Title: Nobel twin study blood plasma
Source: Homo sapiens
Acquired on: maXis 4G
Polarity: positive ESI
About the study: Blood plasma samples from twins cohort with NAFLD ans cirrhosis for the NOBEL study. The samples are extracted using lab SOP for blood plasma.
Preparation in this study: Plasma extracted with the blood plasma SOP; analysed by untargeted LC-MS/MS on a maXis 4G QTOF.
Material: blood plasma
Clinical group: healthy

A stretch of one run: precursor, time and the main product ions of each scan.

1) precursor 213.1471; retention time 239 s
m/z | Abundance
83.0222 | 10
95.0839 | 9
113.0963 | 16
131.9319 | 11
137.0971 | 9
141.0858 | 9
149.9477 | 14
153.0901 | 9
166.1348 | 11
169.0448 | 17
170.9818 | 16
177.0616 | 13
177.1266 | 14
181.1183 | 12
190.9488 | 10
195.1416 | 11
211.0637 | 9
213.1482 | 100

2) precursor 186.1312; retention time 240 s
m/z | Abundance
93.0694 | 12
94.0386 | 15
125.9901 | 20
127.0951 | 27
144.0047 | 13
145.0244 | 14
145.1030 | 28
145.9319 | 16
149.0965 | 13
151.1193 | 23
159.9677 | 12
162.0060 | 22
163.1146 | 100
164.1200 | 19
169.0231 | 13
174.0914 | 16
181.1266 | 30
183.1340 | 23

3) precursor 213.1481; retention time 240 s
m/z | Abundance
83.0221 | 12
84.9596 | 33
109.0649 | 10
125.9885 | 6
131.9309 | 7
143.9977 | 7
153.0686 | 9
159.1223 | 13
161.9393 | 8
162.0094 | 8
169.1214 | 12
171.9727 | 10
177.0957 | 9
179.0607 | 8
181.0923 | 9
185.1206 | 15
202.0887 | 13
213.1464 | 100

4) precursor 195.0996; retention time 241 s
m/z | Abundance
110.0732 | 12
112.9729 | 11
113.0613 | 12
113.9573 | 12
125.0402 | 14
133.0693 | 19
135.0411 | 38
137.0951 | 13
138.0693 | 18
139.0803 | 14
152.9350 | 14
152.9606 | 13
154.9424 | 12
166.9850 | 20
171.0093 | 12
177.1076 | 13
179.1444 | 13
195.0984 | 100

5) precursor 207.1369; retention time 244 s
m/z | Abundance
98.9882 | 8
110.1046 | 11
121.0628 | 14
124.0893 | 11
128.0364 | 6
129.0695 | 6
148.0479 | 3
164.1059 | 6
165.1100 | 5
182.9484 | 12
189.0204 | 8
194.9465 | 10
207.1381 | 100

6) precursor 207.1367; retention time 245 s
m/z | Abundance
84.9614 | 11
95.0833 | 7
115.9594 | 9
135.0226 | 10
135.0764 | 7
144.0050 | 13
149.0135 | 8
149.1447 | 7
163.1524 | 7
164.9680 | 13
184.1340 | 13
185.1213 | 8
190.0910 | 5
191.0636 | 12
207.1380 | 100

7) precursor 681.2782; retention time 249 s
m/z | Abundance
110.0626 | 9
146.0579 | 11
170.0900 | 13
225.0947 | 13
247.9881 | 9
269.1277 | 10
283.9875 | 10
286.1297 | 13
299.0545 | 9
299.1417 | 100
300.1422 | 19
330.1612 | 10
333.9217 | 9
369.1391 | 20
429.1655 | 72
430.1704 | 29
442.0508 | 11
559.8412 | 13

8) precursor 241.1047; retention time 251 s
m/z | Abundance
129.0545 | 13
130.9874 | 15
135.1174 | 17
154.9860 | 20
156.9945 | 17
159.9707 | 17
167.0497 | 16
179.0185 | 13
179.1430 | 14
181.1210 | 16
185.9857 | 13
191.0720 | 17
197.0100 | 13
218.9593 | 17
221.1606 | 11
222.1168 | 23
223.0653 | 16
241.1040 | 100

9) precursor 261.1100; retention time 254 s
m/z | Abundance
86.9998 | 13
101.0599 | 11
121.1008 | 11
133.1011 | 9
147.0463 | 7
160.9706 | 17
166.0382 | 12
187.9792 | 7
196.9557 | 8
197.9833 | 11
200.9847 | 7
213.0950 | 17
218.8854 | 10
218.9405 | 6
222.0528 | 7
233.0656 | 10
241.1569 | 16
261.1126 | 100

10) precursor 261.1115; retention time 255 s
m/z | Abundance
84.9597 | 9
142.9787 | 13
145.9600 | 10
147.0081 | 17
149.1384 | 14
151.0744 | 11
158.0671 | 12
161.8964 | 16
162.8579 | 8
170.0570 | 11
176.0593 | 12
183.1078 | 11
183.1413 | 14
187.1358 | 15
191.0721 | 8
205.0173 | 14
225.1503 | 12
261.1094 | 100

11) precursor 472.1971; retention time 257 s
m/z | Abundance
83.0448 | 13
86.0955 | 14
112.0754 | 20
113.1002 | 12
115.0449 | 15
160.1164 | 32
169.0673 | 31
188.0958 | 29
190.1087 | 21
209.1179 | 14
215.0781 | 13
300.1575 | 17
323.1635 | 15
379.1604 | 16
426.1427 | 16
436.2486 | 13
455.1974 | 23
472.1935 | 100

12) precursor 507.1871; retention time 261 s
m/z | Abundance
135.1155 | 18
135.9608 | 16
136.9248 | 38
154.9311 | 29
158.9033 | 23
211.9301 | 15
226.0875 | 15
264.7866 | 15
327.1631 | 18
336.3595 | 23
345.1829 | 30
363.1895 | 19
407.1215 | 15
441.1065 | 21
442.1134 | 22
443.1434 | 100
445.1226 | 19
484.1738 | 37

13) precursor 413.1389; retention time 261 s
m/z | Abundance
79.0532 | 9
81.0340 | 11
87.0439 | 7
142.9407 | 100
166.0034 | 7
167.0826 | 8
213.1621 | 7
217.1588 | 7
221.0397 | 7
253.2042 | 11
254.2009 | 17
255.0432 | 7
319.2297 | 7
337.2045 | 7
352.1642 | 13
371.2145 | 7
397.8150 | 8
411.2202 | 15

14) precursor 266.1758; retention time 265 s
m/z | Abundance
118.9626 | 11
131.0008 | 9
149.0160 | 13
160.0986 | 8
184.0713 | 8
190.9642 | 8
199.0251 | 8
205.0196 | 9
216.9105 | 9
219.0814 | 9
220.1008 | 12
224.9946 | 8
228.9507 | 11
231.0289 | 13
235.1038 | 11
239.1436 | 8
243.0958 | 9
266.1744 | 100

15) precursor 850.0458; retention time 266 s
m/z | Abundance
155.9426 | 10
164.9629 | 8
197.0962 | 9
227.9209 | 9
236.9580 | 8
247.9325 | 16
272.7937 | 9
315.9982 | 14
350.8153 | 8
359.1352 | 10
377.0272 | 11
423.2622 | 10
427.1147 | 9
450.0149 | 10
451.9376 | 9
628.0397 | 10
808.0043 | 100
850.0543 | 17

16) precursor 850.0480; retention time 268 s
m/z | Abundance
178.9199 | 10
216.9530 | 8
217.1401 | 7
230.9279 | 8
320.9220 | 8
340.7690 | 9
359.2257 | 8
428.2596 | 8
431.9533 | 9
521.2643 | 8
675.9858 | 11
743.2249 | 8
762.5236 | 8
792.9725 | 8
804.7399 | 10
808.0056 | 100
809.0135 | 24
850.0490 | 17

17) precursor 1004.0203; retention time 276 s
m/z | Abundance
135.0053 | 10
177.1095 | 16
209.0665 | 12
225.9334 | 12
263.1826 | 10
396.1875 | 11
411.2459 | 11
475.9797 | 13
568.2266 | 11
836.0920 | 11
864.7128 | 10
922.5425 | 19
923.0367 | 12
943.8800 | 10
944.0009 | 100
944.9640 | 10
945.0033 | 11
980.9431 | 17

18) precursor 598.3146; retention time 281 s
m/z | Abundance
86.0994 | 16
104.1096 | 25
124.9974 | 27
146.9800 | 16
152.0714 | 14
157.0051 | 16
184.0724 | 100
198.9037 | 14
252.1163 | 15
283.1079 | 17
299.1391 | 16
384.8818 | 14
490.9277 | 18
539.2375 | 77
540.2474 | 24
564.3113 | 14
582.3248 | 30
598.3060 | 54

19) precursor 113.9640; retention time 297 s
m/z | Abundance
97.0288 | 3
113.9656 | 100

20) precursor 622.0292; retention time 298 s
m/z | Abundance
104.1094 | 4
184.0748 | 7
212.9197 | 5
227.9294 | 4
245.9364 | 5
246.9174 | 4
269.9367 | 4
311.0011 | 5
351.9608 | 5
393.9713 | 5
413.9750 | 5
442.3542 | 4
443.3614 | 4
475.9866 | 4
540.0050 | 15
558.0240 | 10
618.3833 | 5
622.0331 | 100

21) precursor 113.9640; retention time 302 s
m/z | Abundance
96.0868 | 9
113.9650 | 100

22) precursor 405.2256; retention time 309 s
m/z | Abundance
82.0701 | 11
129.0632 | 12
155.0811 | 11
159.0794 | 10
160.9884 | 14
195.0279 | 12
195.0600 | 14
209.1111 | 13
237.1494 | 15
247.1273 | 12
251.1969 | 11
255.0738 | 11
266.9496 | 13
277.0281 | 16
279.0190 | 17
352.9984 | 13
401.0144 | 11
405.2287 | 100

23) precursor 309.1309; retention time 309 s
m/z | Abundance
97.1005 | 7
131.0886 | 10
139.0246 | 9
140.9861 | 12
144.9877 | 8
169.1215 | 9
181.0284 | 10
206.1390 | 9
224.0684 | 9
224.0932 | 15
245.1902 | 11
246.9795 | 9
250.8033 | 11
251.0441 | 10
270.8982 | 12
277.0191 | 8
285.2329 | 10
309.1323 | 100

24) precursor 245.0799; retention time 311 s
m/z | Abundance
84.0901 | 7
86.0963 | 5
97.0662 | 4
123.0796 | 5
128.1155 | 6
145.9917 | 5
162.9652 | 4
184.0819 | 7
190.0321 | 6
245.0790 | 100

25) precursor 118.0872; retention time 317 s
m/z | Abundance
94.9394 | 8
115.0570 | 16
118.0876 | 100

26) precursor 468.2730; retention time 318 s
m/z | Abundance
141.0175 | 11
171.1201 | 17
187.0475 | 16
190.9553 | 12
242.8738 | 15
244.9099 | 14
250.2592 | 14
275.1643 | 13
277.0399 | 13
277.1602 | 12
278.2511 | 19
280.2379 | 11
296.2647 | 17
336.9305 | 11
350.0692 | 11
353.9815 | 11
465.7272 | 12
468.2717 | 100

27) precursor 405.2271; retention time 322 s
m/z | Abundance
107.0829 | 10
147.1161 | 8
172.9842 | 8
269.1101 | 7
271.1255 | 7
274.1098 | 7
300.9310 | 9
301.2289 | 9
307.1184 | 10
307.1642 | 7
321.2170 | 8
343.0033 | 7
346.2028 | 11
362.2177 | 9
363.1139 | 13
403.2122 | 10
403.2551 | 7
405.2284 | 100

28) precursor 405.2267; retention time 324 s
m/z | Abundance
119.0914 | 4
130.0640 | 4
135.0076 | 4
175.0367 | 4
184.0760 | 5
202.9586 | 4
209.0839 | 9
221.1184 | 6
260.9413 | 4
312.0351 | 5
326.9743 | 4
331.0943 | 4
347.1058 | 4
355.2424 | 4
387.2233 | 4
390.1717 | 4
403.2100 | 11
405.2272 | 100

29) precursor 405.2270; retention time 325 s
m/z | Abundance
128.9269 | 3
152.0612 | 3
152.0816 | 3
156.1032 | 3
163.1131 | 4
186.0677 | 3
198.9989 | 5
216.0321 | 4
225.0039 | 5
236.1105 | 3
267.1347 | 3
329.1971 | 3
365.8616 | 5
369.2049 | 4
377.2384 | 4
387.1045 | 4
403.1985 | 7
405.2253 | 100

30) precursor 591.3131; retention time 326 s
m/z | Abundance
184.0734 | 23
215.0617 | 13
217.0344 | 17
240.0332 | 11
299.9796 | 12
323.9977 | 14
332.0380 | 13
335.0711 | 13
361.3104 | 17
413.0307 | 12
415.2775 | 13
419.3542 | 11
457.1784 | 15
472.2793 | 12
522.0101 | 13
558.3230 | 18
570.2419 | 17
591.3139 | 100

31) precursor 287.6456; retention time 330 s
m/z | Abundance
112.9919 | 32
113.0622 | 21
124.9993 | 48
128.9876 | 18
135.1196 | 18
136.9333 | 40
162.9466 | 100
168.9990 | 19
178.9178 | 22
180.9553 | 37
181.0245 | 30
184.0741 | 39
193.0996 | 23
204.9445 | 19
240.1057 | 76
242.2475 | 20
258.0467 | 22
279.1418 | 48

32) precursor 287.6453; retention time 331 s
m/z | Abundance
104.1029 | 68
116.0701 | 35
119.0187 | 38
125.0340 | 47
130.8898 | 44
131.0874 | 46
136.9335 | 79
158.1184 | 41
162.9469 | 36
184.0737 | 100
207.0176 | 38
224.1029 | 46
233.0709 | 38
240.0989 | 66
244.0307 | 38
247.1034 | 46
251.1982 | 39
278.1299 | 38

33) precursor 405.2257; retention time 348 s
m/z | Abundance
113.0937 | 6
119.0855 | 4
125.0331 | 4
143.1080 | 5
151.1158 | 6
163.0585 | 4
181.0901 | 8
183.1057 | 4
184.0736 | 5
222.0002 | 5
290.1129 | 5
297.1043 | 5
300.9692 | 4
304.2118 | 7
402.2135 | 4
403.2068 | 13
403.2473 | 5
405.2295 | 100

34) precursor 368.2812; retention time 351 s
m/z | Abundance
85.0304 | 21
98.9837 | 8
111.1191 | 8
133.1046 | 10
137.0567 | 9
149.1295 | 10
155.0017 | 8
169.1122 | 7
179.1440 | 9
193.1322 | 8
236.1410 | 10
247.0931 | 7
259.2092 | 8
276.0111 | 8
315.2420 | 7
330.2116 | 8
349.2345 | 7
368.2850 | 100

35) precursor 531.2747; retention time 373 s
m/z | Abundance
95.0510 | 3
118.0871 | 13
119.0208 | 4
119.0856 | 100
120.0916 | 13
129.0536 | 5
133.0647 | 13
263.0948 | 3
263.1269 | 20
279.1248 | 6
281.1453 | 3
299.2931 | 3
307.1222 | 4
363.2519 | 3
397.2039 | 5
415.2054 | 6
438.1998 | 6
531.2710 | 13

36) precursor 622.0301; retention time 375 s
m/z | Abundance
99.9940 | 3
171.1143 | 3
182.9748 | 5
229.9249 | 7
239.1752 | 4
243.9371 | 3
252.9332 | 4
267.9437 | 7
269.9422 | 8
331.9576 | 14
393.9746 | 6
413.9772 | 6
416.9655 | 4
437.1865 | 3
455.9979 | 6
540.0005 | 10
558.0111 | 4
622.0329 | 100

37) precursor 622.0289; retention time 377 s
m/z | Abundance
143.1074 | 3
177.0982 | 3
195.0894 | 3
196.9706 | 3
227.9266 | 3
232.9198 | 4
249.9249 | 3
269.9431 | 3
289.9457 | 5
290.9270 | 3
292.9664 | 3
313.1923 | 3
351.9724 | 4
475.9839 | 4
477.9900 | 4
540.0085 | 18
608.9724 | 3
622.0281 | 100

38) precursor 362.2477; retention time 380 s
m/z | Abundance
77.0051 | 34
93.0726 | 22
97.0688 | 17
131.0877 | 35
159.1197 | 17
177.8199 | 18
190.8126 | 26
213.1328 | 26
262.2572 | 26
264.2228 | 16
264.2676 | 100
265.2683 | 23
297.1866 | 25
302.1199 | 23
308.9471 | 24
319.2112 | 17
337.0890 | 25
362.2521 | 55

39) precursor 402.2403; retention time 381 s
m/z | Abundance
115.9588 | 12
120.9656 | 72
136.9294 | 13
138.9771 | 12
157.1059 | 12
209.0672 | 12
230.9363 | 12
264.2714 | 14
285.1973 | 14
302.2301 | 14
304.1962 | 11
323.1975 | 11
330.9367 | 15
356.8111 | 12
360.0955 | 13
361.2812 | 11
384.2244 | 24
402.2356 | 100

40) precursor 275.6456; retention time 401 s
m/z | Abundance
121.1001 | 84
123.1199 | 70
135.1156 | 47
152.1527 | 45
159.0125 | 52
166.0260 | 59
173.1237 | 55
177.1268 | 80
178.9184 | 56
188.9259 | 44
189.0037 | 45
196.9316 | 52
225.9400 | 44
226.1277 | 51
237.9922 | 62
240.1010 | 100
256.0077 | 41
265.8958 | 39

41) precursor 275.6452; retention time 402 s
m/z | Abundance
86.0971 | 34
95.0853 | 16
104.1102 | 23
107.0908 | 16
151.1506 | 19
160.0578 | 21
162.9002 | 17
162.9449 | 19
202.0505 | 17
212.0057 | 26
221.9910 | 17
223.0952 | 20
233.1269 | 17
233.1568 | 18
236.0862 | 23
237.9899 | 22
240.1020 | 100
257.0115 | 16

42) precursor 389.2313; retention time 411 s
m/z | Abundance
80.9371 | 6
123.0737 | 6
178.0770 | 5
181.0688 | 8
184.0385 | 6
184.0743 | 5
187.1128 | 6
223.0924 | 10
251.0465 | 6
276.1522 | 10
287.2145 | 7
288.1258 | 6
292.2323 | 6
342.2772 | 6
386.7062 | 6
387.2186 | 12
387.2459 | 8
389.2326 | 100

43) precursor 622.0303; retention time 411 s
m/z | Abundance
104.1059 | 7
211.0109 | 4
227.9260 | 5
254.9270 | 5
267.9485 | 11
270.9797 | 4
288.9387 | 5
289.9425 | 5
329.9661 | 5
337.2768 | 6
352.9480 | 4
477.9948 | 8
539.3160 | 7
540.0096 | 8
558.0068 | 5
619.2474 | 4
619.3098 | 13
622.0294 | 100

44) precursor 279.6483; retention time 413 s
m/z | Abundance
86.0982 | 24
110.9782 | 11
112.9915 | 12
125.0007 | 23
133.1036 | 7
136.9312 | 9
137.0235 | 7
162.9485 | 12
167.0466 | 11
180.9581 | 16
181.0298 | 6
184.0755 | 44
221.0903 | 6
222.0936 | 6
240.1007 | 100
241.0620 | 7
241.1068 | 17
250.0915 | 6

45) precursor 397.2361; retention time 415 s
m/z | Abundance
97.0681 | 2
105.0714 | 3
145.0969 | 3
147.1092 | 2
151.0726 | 2
161.1325 | 3
184.0729 | 3
214.1782 | 3
282.2517 | 2
312.9982 | 2
322.2720 | 2
329.9744 | 2
331.2646 | 2
336.1930 | 2
378.2683 | 2
378.7574 | 3
394.7486 | 2
397.2360 | 100

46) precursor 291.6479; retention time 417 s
m/z | Abundance
86.0970 | 39
104.1092 | 18
124.9989 | 59
139.0037 | 23
139.0307 | 19
181.0260 | 27
184.0756 | 100
198.0190 | 19
216.9050 | 21
240.0644 | 22
240.1057 | 47
241.0984 | 24
242.1093 | 18
249.1840 | 95
250.1959 | 32
250.9749 | 18
255.0636 | 38
267.0974 | 24

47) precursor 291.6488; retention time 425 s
m/z | Abundance
86.1013 | 17
104.1079 | 49
112.9941 | 24
118.9181 | 27
136.9274 | 18
139.0319 | 33
149.0347 | 20
149.1421 | 16
151.0085 | 18
161.0980 | 18
162.9508 | 20
184.0748 | 100
192.9523 | 18
198.9667 | 31
223.0191 | 17
240.1011 | 37
262.1372 | 39
283.1450 | 17

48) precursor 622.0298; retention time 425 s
m/z | Abundance
104.1084 | 7
210.9205 | 3
243.9392 | 4
269.9381 | 3
274.9310 | 6
287.9489 | 4
289.9452 | 5
290.9304 | 5
311.9534 | 3
331.9537 | 4
363.2933 | 6
395.9610 | 4
477.9973 | 5
507.2571 | 5
540.0049 | 12
558.0255 | 5
566.3322 | 6
622.0294 | 100

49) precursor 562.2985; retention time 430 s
m/z | Abundance
95.0847 | 19
154.0053 | 18
177.0338 | 22
178.0034 | 44
179.0101 | 20
222.9007 | 14
223.0228 | 27
291.1270 | 13
334.2771 | 58
335.2791 | 16
449.0818 | 16
487.2672 | 100
488.2658 | 24
489.2624 | 17
505.7478 | 19
507.2582 | 14
515.8012 | 14
562.3008 | 55

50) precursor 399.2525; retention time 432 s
m/z | Abundance
85.0297 | 12
209.0761 | 7
229.0913 | 5
259.0326 | 7
264.0388 | 5
283.1764 | 7
291.0251 | 7
296.2969 | 15
297.3103 | 8
298.2873 | 6
339.2438 | 5
351.1626 | 7
356.1459 | 6
363.2913 | 6
369.1956 | 6
397.2362 | 100
397.3446 | 9
399.2527 | 54

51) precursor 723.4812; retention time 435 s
m/z | Abundance
104.1072 | 5
184.0729 | 6
371.2211 | 22
372.2206 | 4
373.2365 | 100
374.2407 | 32
375.2527 | 5

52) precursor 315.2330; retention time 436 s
m/z | Abundance
85.0655 | 21
85.1012 | 23
104.1064 | 18
109.0610 | 17
117.0701 | 22
129.0753 | 19
172.1210 | 20
184.0743 | 25
199.1049 | 19
225.0674 | 17
241.1939 | 17
255.9390 | 17
256.0082 | 15
272.0808 | 16
295.2374 | 23
306.6880 | 21
313.2303 | 16
315.2325 | 100

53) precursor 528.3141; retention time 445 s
m/z | Abundance
104.1086 | 27
124.9986 | 11
140.0739 | 12
165.1641 | 10
184.0746 | 100
185.0771 | 57
186.0798 | 75
187.0851 | 8
313.2685 | 9
387.2874 | 23
450.2086 | 9
459.2538 | 9
467.2581 | 15
510.2966 | 34
511.2946 | 9
525.2703 | 16
525.3696 | 23
528.3165 | 51

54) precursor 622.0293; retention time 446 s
m/z | Abundance
104.1096 | 8
206.9730 | 4
227.9246 | 4
246.9240 | 5
285.9573 | 4
288.9393 | 4
289.9439 | 5
331.9636 | 4
334.9352 | 4
339.2981 | 5
351.9606 | 7
380.2738 | 4
457.7939 | 4
476.0039 | 6
540.0160 | 6
579.7498 | 4
620.4340 | 5
622.0308 | 100

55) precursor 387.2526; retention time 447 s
m/z | Abundance
139.1028 | 11
147.1137 | 11
151.0766 | 13
200.0624 | 11
205.1081 | 12
233.1563 | 10
240.0998 | 8
265.2780 | 10
291.2327 | 13
302.1812 | 9
333.8247 | 9
343.1942 | 11
345.1979 | 13
346.2112 | 9
371.2734 | 10
381.7031 | 9
385.2351 | 21
387.2485 | 100

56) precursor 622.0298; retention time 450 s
m/z | Abundance
104.1081 | 18
175.0389 | 6
184.0740 | 22
212.9149 | 10
243.9368 | 6
245.9116 | 7
267.9382 | 12
287.9524 | 7
299.1874 | 7
300.8281 | 7
504.3307 | 10
518.3231 | 6
540.0112 | 17
558.0228 | 7
559.2814 | 8
619.3630 | 8
620.4041 | 7
622.0259 | 100

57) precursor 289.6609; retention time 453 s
m/z | Abundance
86.0959 | 23
94.0809 | 17
97.1065 | 16
125.0027 | 18
162.9457 | 36
173.8842 | 17
184.0742 | 78
185.0142 | 21
195.0371 | 16
198.0524 | 14
206.9260 | 19
214.9508 | 30
223.0062 | 14
237.9943 | 14
240.1000 | 100
255.9982 | 14
256.0220 | 14
274.0110 | 14

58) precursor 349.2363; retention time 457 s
m/z | Abundance
93.0690 | 5
105.0712 | 9
107.0861 | 6
121.1005 | 5
125.0935 | 4
129.0575 | 11
129.0710 | 8
143.0860 | 5
151.0362 | 5
167.0873 | 8
209.1162 | 6
215.1086 | 7
232.8345 | 4
240.1023 | 5
247.1376 | 4
281.1539 | 5
329.2061 | 7
349.2346 | 100

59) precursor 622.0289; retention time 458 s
m/z | Abundance
184.0721 | 10
186.9641 | 5
228.9162 | 4
233.0128 | 5
274.9293 | 8
289.7134 | 4
290.9307 | 5
330.2031 | 5
335.0001 | 5
351.9535 | 11
353.9498 | 6
393.9712 | 5
417.3250 | 4
540.0071 | 19
558.0063 | 5
618.8488 | 5
619.3589 | 6
622.0256 | 100

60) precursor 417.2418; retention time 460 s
m/z | Abundance
85.0653 | 18
97.1037 | 18
98.9767 | 35
121.1010 | 40
151.1473 | 19
155.0126 | 55
155.1218 | 22
173.0279 | 18
234.9220 | 18
245.2301 | 38
263.1469 | 22
263.2414 | 70
287.0663 | 18
321.1410 | 19
339.1904 | 22
373.1012 | 20
415.2487 | 100
415.2875 | 18

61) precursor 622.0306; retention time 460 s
m/z | Abundance
90.0065 | 4
184.0730 | 9
212.9162 | 5
228.9116 | 7
243.9504 | 4
244.9253 | 5
245.9396 | 5
267.9420 | 4
279.1635 | 4
285.9568 | 4
331.9599 | 5
393.9779 | 4
413.9852 | 5
477.9943 | 10
491.2993 | 4
539.9997 | 11
577.1415 | 5
622.0284 | 100

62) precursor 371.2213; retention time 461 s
m/z | Abundance
109.1062 | 10
121.1057 | 12
124.0897 | 14
124.9985 | 13
145.0535 | 12
147.0456 | 10
184.0740 | 14
185.1290 | 11
240.0949 | 10
274.1023 | 11
279.1617 | 11
287.1572 | 10
293.1782 | 10
319.2206 | 10
369.1403 | 14
369.1998 | 19
369.2580 | 17
371.2230 | 100

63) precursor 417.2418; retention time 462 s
m/z | Abundance
90.0525 | 49
104.1081 | 72
112.9910 | 49
119.0874 | 73
132.9887 | 51
149.1373 | 47
165.1288 | 53
168.1766 | 44
179.1073 | 47
192.9930 | 46
264.1320 | 44
323.7867 | 45
340.1946 | 46
341.1741 | 44
355.0080 | 56
379.1483 | 86
414.2182 | 46
415.2509 | 100

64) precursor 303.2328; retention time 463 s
m/z | Abundance
95.0869 | 16
105.0721 | 22
119.0862 | 13
131.0872 | 10
132.0893 | 12
133.1026 | 15
137.0658 | 9
149.0956 | 17
154.9445 | 14
157.1051 | 14
184.0717 | 12
193.1249 | 11
219.1379 | 22
233.1519 | 12
276.0527 | 10
285.2262 | 10
297.1477 | 9
303.2313 | 100

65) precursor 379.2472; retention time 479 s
m/z | Abundance
95.0871 | 10
118.0773 | 8
119.0840 | 7
129.0685 | 6
146.1043 | 6
154.9416 | 6
190.1721 | 8
253.1503 | 6
267.0894 | 7
318.2322 | 7
326.1859 | 14
327.8732 | 7
357.0390 | 6
358.2280 | 8
359.1285 | 7
375.9197 | 8
377.2735 | 12
379.2460 | 100

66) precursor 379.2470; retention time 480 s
m/z | Abundance
108.0833 | 8
115.0756 | 8
123.0814 | 8
165.0014 | 8
175.1485 | 9
213.0070 | 8
219.2164 | 12
262.2581 | 12
273.2569 | 10
274.9131 | 8
291.9714 | 9
318.2233 | 8
342.4020 | 8
356.1665 | 9
360.2546 | 10
377.2382 | 14
377.2610 | 17
379.2479 | 100

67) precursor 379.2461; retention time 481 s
m/z | Abundance
109.1019 | 92
119.0894 | 80
126.0243 | 51
131.0834 | 61
149.0207 | 65
165.0921 | 78
169.1202 | 55
197.0784 | 53
222.1921 | 57
258.0222 | 73
264.2671 | 86
313.0519 | 57
359.2555 | 57
360.9300 | 100
369.7972 | 76
377.1795 | 67
377.2376 | 67
377.2769 | 61

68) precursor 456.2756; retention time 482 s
m/z | Abundance
184.0745 | 10
198.1312 | 5
201.1134 | 7
230.1156 | 5
230.1545 | 5
240.1024 | 8
249.1889 | 5
254.1184 | 6
299.1169 | 5
310.1745 | 6
314.1807 | 9
350.2142 | 12
354.2147 | 7
385.9655 | 5
410.2686 | 32
411.2725 | 10
448.2881 | 5
456.2745 | 100

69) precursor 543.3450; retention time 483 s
m/z | Abundance
86.0970 | 29
124.9983 | 6
139.1128 | 6
146.9822 | 100
158.0321 | 7
164.9892 | 7
170.1154 | 6
184.0755 | 13
240.0956 | 7
318.9306 | 6
341.3070 | 74
342.3158 | 22
363.2802 | 6
487.2781 | 94
488.2849 | 23
498.4933 | 6
507.4966 | 13
543.3476 | 38

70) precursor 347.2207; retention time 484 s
m/z | Abundance
81.0681 | 9
95.0844 | 7
97.0669 | 8
115.9592 | 8
127.1113 | 9
130.0263 | 7
147.0786 | 7
158.9650 | 11
159.0847 | 9
219.1367 | 7
233.1951 | 10
301.2822 | 11
302.7263 | 8
327.2718 | 11
329.2464 | 7
329.2661 | 7
345.2392 | 15
347.2192 | 100

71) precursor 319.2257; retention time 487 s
m/z | Abundance
103.0155 | 7
105.0729 | 6
118.9192 | 6
135.0031 | 5
136.9356 | 5
154.9448 | 7
171.0123 | 6
202.9778 | 5
211.9191 | 7
239.1300 | 8
248.0872 | 9
250.9773 | 7
262.9511 | 7
285.2209 | 9
301.2202 | 5
310.1955 | 5
317.2440 | 7
319.2220 | 100

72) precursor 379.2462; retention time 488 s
m/z | Abundance
77.0395 | 9
82.9450 | 7
104.0668 | 9
132.9628 | 11
150.1029 | 10
173.0952 | 11
183.0420 | 8
203.1462 | 7
229.9234 | 7
270.0981 | 8
293.2719 | 8
307.6908 | 8
329.2233 | 8
347.7939 | 8
351.2017 | 10
377.1711 | 12
377.2743 | 10
379.2448 | 100

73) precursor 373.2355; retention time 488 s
m/z | Abundance
95.0844 | 10
123.0350 | 10
133.0837 | 9
143.0915 | 8
149.1324 | 9
205.0885 | 11
225.0282 | 8
249.1183 | 8
313.2063 | 8
315.1931 | 73
316.1956 | 27
316.3634 | 8
316.9261 | 8
331.1479 | 10
331.2374 | 8
336.2952 | 10
371.2171 | 20
373.2339 | 100

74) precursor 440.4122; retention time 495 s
m/z | Abundance
102.0917 | 18
123.1191 | 14
125.0946 | 23
184.0765 | 21
209.0733 | 11
283.2671 | 37
299.6723 | 13
325.2308 | 11
340.3178 | 43
341.3225 | 16
347.9362 | 15
357.1865 | 17
375.2038 | 18
387.3271 | 23
405.3378 | 35
406.3560 | 11
424.3246 | 12
440.4138 | 100
